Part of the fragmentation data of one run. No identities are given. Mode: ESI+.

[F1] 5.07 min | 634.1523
strong (>30%): 634.153
medium (5-30%): 227.042
weak (<5%): 135.003 162.093 171.080 196.050 240.101 245.117 257.083 282.274 287.005 300.077 301.054 374.099 385.178 433.276 499.274 631.841

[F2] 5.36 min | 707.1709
strong (>30%): 707.172
weak (<5%): 91.059 169.055 223.065 276.072 288.006 299.070 303.054 329.862 357.073 358.074 359.067 371.157 374.105 375.091 433.081 449.788 460.418

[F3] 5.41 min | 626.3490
strong (>30%): 189.091 299.166 331.190
medium (5-30%): 190.094 215.110 225.091 240.100 243.104 247.096 258.117 271.172 272.176 296.162 300.171 314.176 332.197 594.327 626.345

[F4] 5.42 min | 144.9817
strong (>30%): 121.967
medium (5-30%): 98.934 108.948 128.959 131.965 132.967
weak (<5%): 90.934

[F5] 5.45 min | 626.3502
strong (>30%): 225.092 240.102 243.104 314.181 594.321 626.352
medium (5-30%): 154.076 215.111 226.091 241.107 258.112 259.121 261.118 296.168 299.171 538.262 595.326 596.337

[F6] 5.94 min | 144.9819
strong (>30%): 121.967
medium (5-30%): 90.920 118.966 131.965 133.936
weak (<5%): 80.937 98.950

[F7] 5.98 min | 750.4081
strong (>30%): 709.383 710.386 711.384
medium (5-30%): 693.350 694.352 695.353
weak (<5%): 487.181 712.379

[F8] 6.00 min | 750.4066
strong (>30%): 709.384 710.388 711.383
medium (5-30%): 693.353 694.354 695.358
weak (<5%): 147.118 331.144 333.067 387.208 712.376

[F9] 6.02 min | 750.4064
strong (>30%): 709.384 710.385 711.381
medium (5-30%): 331.145 693.354 694.353
weak (<5%): 387.206 695.350

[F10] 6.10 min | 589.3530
strong (>30%): 253.087 333.110
medium (5-30%): 197.094 225.092 235.074 254.091 275.068 279.225 334.112 589.354

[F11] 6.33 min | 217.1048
strong (>30%): 217.104
medium (5-30%): 80.948 90.980 94.900 112.909 113.084 135.929 153.934
weak (<5%): 110.913

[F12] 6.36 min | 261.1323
strong (>30%): 261.132
medium (5-30%): 124.936 128.062 147.083 170.996 194.006 233.900
weak (<5%): 115.053 115.967 116.972 121.060 143.948 160.086 171.997 174.980 200.953 223.862 246.902

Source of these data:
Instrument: Maxis II HD Bruker q-TOF
Run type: standard
Project: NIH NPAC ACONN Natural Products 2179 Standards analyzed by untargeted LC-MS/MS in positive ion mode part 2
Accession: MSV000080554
